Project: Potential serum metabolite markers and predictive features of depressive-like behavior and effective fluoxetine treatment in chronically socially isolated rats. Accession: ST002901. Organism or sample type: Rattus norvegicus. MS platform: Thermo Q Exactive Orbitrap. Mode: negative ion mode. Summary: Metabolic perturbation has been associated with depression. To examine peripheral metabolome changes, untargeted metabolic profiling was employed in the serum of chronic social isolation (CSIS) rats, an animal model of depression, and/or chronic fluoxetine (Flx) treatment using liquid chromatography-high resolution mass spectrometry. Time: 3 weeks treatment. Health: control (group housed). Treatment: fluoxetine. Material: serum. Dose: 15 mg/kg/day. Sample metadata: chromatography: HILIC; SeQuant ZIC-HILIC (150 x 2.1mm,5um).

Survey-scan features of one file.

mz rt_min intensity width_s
174.0415 2.95 3.3e4 13
125.0256 2.95 2.7e4 30
68.2532 2.95 2.6e4 13
90.0196 2.95 1.2e4 49
170.0216 3.00 4.0e5 13
268.9971 3.00 2.9e5 13
514.0114 3.00 2.8e5 13
258.0079 3.00 1.6e5 13
233.0127 3.00 1.5e5 13
179.0028 3.00 1.5e5 13
132.8690 3.00 1.2e5 26
190.0728 3.00 1.2e5 16
162.0571 3.00 1.1e5 13
162.0405 3.00 1.0e5 13
484.0008 3.00 9.7e4 13
155.8752 3.00 6.9e4 36
134.8663 3.00 6.5e4 33
305.1238 3.00 6.4e4 13
523.3272 3.00 5.5e4 16
278.0991 3.00 5.5e4 13
489.1184 3.00 5.2e4 13
218.0674 3.00 4.4e4 23
246.0983 3.00 4.2e4 10
206.0500 3.00 4.1e4 10
173.0939 3.00 4.1e4 13
232.0827 3.00 3.9e4 10
237.0441 3.00 3.1e4 16
164.8919 3.00 2.8e4 39
122.0260 3.00 2.7e4 63
120.0467 3.00 2.4e4 20
99.0461 3.00 2.1e4 13
82.0303 3.00 2.1e4 46
152.9873 3.00 1.3e4 20
165.0202 3.00 1.3e4 56
315.0477 3.06 4.5e5 13
363.1659 3.06 2.3e5 13
173.0099 3.06 1.4e5 13
136.9925 3.06 1.4e5 13
197.0131 3.06 6.2e4 13
191.0318 3.06 5.1e4 23
254.0493 3.06 5.0e4 10
213.0135 3.06 4.9e4 20
157.8730 3.06 4.3e4 39
317.0434 3.06 4.2e4 13
412.1169 3.06 3.8e4 33
99.9267 3.06 3.0e4 29
235.0823 3.06 2.9e4 13
144.0465 3.06 2.8e4 20
270.0592 3.06 2.4e4 20
134.0008 3.06 2.3e4 69
136.8641 3.06 2.2e4 43
84.9912 3.06 2.1e4 39
111.0101 3.06 1.9e4 13
414.1139 3.06 1.1e4 23
240.0337 3.11 1.6e5 16
147.0309 3.11 1.1e5 16
201.0887 3.11 8.2e4 16
486.0170 3.11 3.5e4 13
185.9946 3.11 2.8e4 26
279.0902 3.11 2.0e4 16
120.0395 3.16 3.8e5 33
230.0129 3.16 8.9e4 16
239.0775 3.16 8.5e4 23
89.0033 3.16 5.5e4 10
431.2104 3.16 4.7e4 20
110.9593 3.16 4.2e4 13
414.0954 3.16 2.3e4 13
146.9671 3.16 1.7e4 13
176.9943 3.16 1.6e4 16
118.0173 3.16 1.1e4 20
133.9929 3.22 2.8e5 16
266.9942 3.22 1.1e5 20
146.0470 3.22 9.6e4 20
228.0341 3.22 6.3e4 16
218.0562 3.22 3.1e4 23
204.0130 3.22 1.7e4 16
257.0125 3.22 1.3e4 13
206.0463 3.27 4.6e5 13
112.9729 3.27 6.8e4 16
543.1176 3.27 5.4e4 13
489.0164 3.27 5.1e4 13
287.0229 3.27 4.6e4 16
445.1139 3.27 2.3e4 13
80.9656 3.27 2.0e4 16
360.0937 3.33 1.6e5 13
595.2031 3.33 1.3e5 13
417.1401 3.33 7.3e4 13
333.0744 3.33 6.7e4 13
335.0719 3.33 2.7e4 13
182.0315 3.38 3.9e4 10
171.0420 3.44 3.4e5 13
72.9929 3.44 9.8e4 10
181.0515 3.49 4.5e5 13
91.0043 3.49 4.5e5 92
164.0518 3.49 4.5e5 13
225.0882 3.49 4.3e5 13
89.0290 3.49 3.2e5 13
257.0778 3.49 3.1e5 10
134.0504 3.49 2.6e5 13
253.0353 3.49 2.0e5 16
